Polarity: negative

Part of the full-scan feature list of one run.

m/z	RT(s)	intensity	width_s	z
465.345	975	9.2e1	16	-
451.340	976	9.5e1	3	-
1107.878	980	9.1e1	19	-
653.274	981	9.8e1	4	-
605.281	982	4.5e2	4	1
637.269	982	1.1e2	3	1
627.449	982	8.9e1	5	1
683.511	984	1.4e3	12	1
953.561	985	1.0e2	5	1
199.855	985	8.2e1	18	-
423.331	987	2.5e2	4	1
465.341	987	9.6e1	6	-
495.321	988	2.0e2	4	1
465.345	990	9.2e1	8	-
573.439	993	1.4e3	15	1
572.430	995	3.3e3	16	-
575.444	995	9.1e1	12	-
451.319	995	2.4e3	4	-
613.465	995	1.5e2	9	-
1092.861	995	7.8e1	10	-
452.329	996	9.8e2	4	1
1135.868	996	7.8e1	11	-
467.355	997	2.4e2	4	1
845.614	997	9.1e1	8	-
711.505	1000	1.2e2	12	1
903.697	1003	1.7e2	6	1
845.612	1003	7.5e1	4	-
1091.843	1004	1.3e2	17	-
423.330	1006	8.2e1	9	1
998.796	1009	7.6e1	6	-
904.690	1009	8.3e1	13	-
805.621	1010	8.6e1	7	-
1136.867	1010	7.4e1	4	-
901.684	1011	8.2e2	24	1
467.353	1011	8.4e1	7	-
887.697	1012	5.1e2	25	1
1035.777	1012	7.6e1	14	-
671.510	1012	9.1e1	4	1
979.766	1013	7.4e1	4	-
452.329	1013	1.5e2	5	-
1034.778	1013	9.7e1	13	-
1000.820	1014	7.5e1	17	-
481.349	1015	9.4e1	4	-
437.343	1015	1.3e3	4	1
697.511	1015	2.0e2	11	1
697.519	1016	2.0e2	5	1
669.515	1017	1.0e2	9	-
791.498	1020	2.3e3	3	1
719.441	1020	5.0e2	3	1
679.411	1020	4.0e2	3	1
685.390	1020	2.5e2	3	-
746.496	1020	7.5e1	3	-
889.702	1020	1.0e2	13	-
808.486	1020	8.6e1	3	-
684.513	1021	1.3e2	50	1
571.384	1021	1.1e2	4	-
112.988	1022	1.4e2	98	-
873.678	1022	1.1e2	21	1
805.627	1022	1.1e2	17	-
1093.857	1022	9.7e1	19	1
999.816	1022	1.5e2	37	1
669.514	1022	1.4e2	10	-
1035.775	1022	1.1e2	10	-
983.783	1022	7.7e1	16	1
1049.794	1022	7.4e1	21	-
1133.855	1023	3.4e2	66	1
998.810	1023	1.3e2	59	1
981.591	1023	1.0e2	6	1
1063.795	1023	9.1e1	22	1
1123.870	1023	8.8e1	4	-
1090.834	1023	8.3e1	12	-
1077.819	1023	8.1e1	9	1
115.919	1023	5.1e2	179	-
1148.872	1023	2.1e2	42	-
585.366	1023	1.8e2	3	1
815.600	1023	1.2e2	8	1
565.266	1023	9.6e1	3	-
831.614	1023	7.7e1	10	-
113.929	1023	7.5e1	39	-
980.773	1023	7.4e1	6	-
466.341	1024	1.7e3	4	1
915.686	1024	1.8e2	42	1
200.864	1024	9.9e1	10	-
479.318	1025	1.4e3	3	1
860.599	1026	8.1e1	5	-
699.504	1027	3.1e2	4	1
677.425	1027	1.0e2	3	-
697.519	1029	3.2e2	8	1
929.707	1029	9.1e1	14	-
585.379	1029	7.6e1	5	-
572.434	1030	3.0e2	19	-
887.690	1031	1.7e2	17	-
1109.864	1031	1.1e2	12	-
451.352	1031	1.6e3	4	-
481.335	1031	2.5e2	5	1
1000.824	1031	9.2e1	10	-
452.363	1032	6.1e2	3	1
1123.861	1033	9.5e1	26	-
1089.833	1033	9.1e1	15	-
1127.835	1034	8.1e1	15	-
1161.861	1034	7.5e1	21	-
1035.779	1034	1.2e2	36	1
479.345	1036	4.3e2	4	-
966.798	1036	8.9e1	37	1
669.526	1039	1.7e3	7	1
479.332	1039	2.0e2	12	-
1033.763	1041	2.3e2	5	-
916.684	1041	7.6e1	6	-
903.693	1041	7.4e1	9	1
1150.852	1042	7.5e1	8	-
452.346	1043	1.1e2	4	1
1033.775	1043	2.7e2	37	-
1109.880	1043	1.1e2	9	-
200.861	1043	7.9e1	20	-
1090.839	1043	7.7e1	19	-
829.623	1043	7.4e1	8	-
1000.828	1044	1.1e2	4	-
1136.867	1044	1.0e2	35	1
917.692	1044	7.6e1	4	-
965.800	1044	1.3e2	44	-
573.439	1044	1.0e2	24	-
671.519	1044	1.0e2	3	-
1011.789	1044	9.1e1	30	1
1119.848	1045	1.6e3	51	1
1034.777	1045	2.2e2	49	-
699.516	1045	1.0e2	13	-
929.701	1045	8.7e1	13	-
981.777	1045	7.7e1	6	-
698.522	1046	2.1e2	8	-
793.520	1046	9.4e1	4	1
466.349	1047	1.4e2	4	-
641.495	1047	9.7e1	5	-
1150.867	1047	7.6e1	9	-
697.518	1047	4.0e2	8	-
1179.853	1047	8.0e1	12	-
466.343	1049	1.1e2	2	-
845.619	1049	8.1e1	13	-
819.531	1050	3.5e2	4	1
707.448	1050	9.1e1	2	-
980.776	1051	7.5e1	8	-
134.898	1051	7.9e1	24	-
465.355	1053	4.5e2	2	-
1195.882	1053	7.6e1	13	-
917.685	1054	8.6e1	8	-
1089.828	1055	9.2e1	17	-
999.807	1055	1.8e2	7	-
983.788	1055	7.6e1	31	-
979.789	1056	9.7e1	4	1
114.938	1056	2.5e2	7	-
203.873	1056	1.4e2	5	-
205.872	1056	1.4e2	5	-
116.928	1057	3.0e2	14	-
997.806	1057	2.0e2	59	-
1103.844	1057	8.3e1	15	-
1105.865	1058	2.4e3	58	-
669.496	1058	1.3e3	6	1
901.682	1058	1.5e2	17	1
979.778	1058	1.1e2	43	-
698.517	1058	8.1e1	4	-
466.350	1058	1.1e2	9	-
1011.793	1058	9.2e1	4	-
1013.811	1058	8.6e1	3	-
1127.841	1058	8.2e1	7	1
1141.830	1058	8.1e1	14	1
1149.874	1059	1.4e2	50	-
966.799	1059	1.3e2	24	-
1011.785	1059	9.4e1	13	-
685.522	1059	3.4e2	6	1
572.435	1059	2.5e2	22	-
999.815	1059	2.1e2	12	1
683.507	1060	2.1e2	22	-
980.787	1060	9.0e1	11	1
479.334	1060	1.1e2	10	1
1089.844	1060	9.2e1	7	-
965.800	1061	2.0e2	21	-
1013.789	1061	8.0e1	8	-
889.675	1061	8.8e1	4	-
1107.874	1062	8.2e2	59	-
885.682	1062	3.5e2	13	1
1065.789	1062	1.0e2	20	-
529.431	1062	5.6e2	7	1
1033.774	1062	2.2e2	11	-
1136.870	1062	1.0e2	8	-
915.669	1063	3.3e2	12	1
647.421	1063	8.5e1	4	-
901.691	1063	1.7e2	4	-
1049.802	1063	1.5e2	16	-
684.507	1063	1.0e2	5	-
1137.853	1063	8.8e1	7	-
1078.814	1063	8.0e1	7	1
629.463	1063	7.5e1	4	-
889.684	1063	7.3e1	5	-
1123.856	1064	8.7e1	4	-
1090.833	1064	7.3e1	8	-
697.485	1064	2.8e3	6	1
797.413	1064	1.8e2	6	1
719.472	1064	1.7e2	6	1
1161.863	1064	8.1e1	18	-
1197.898	1064	7.8e1	16	-
1147.870	1065	2.6e2	60	1
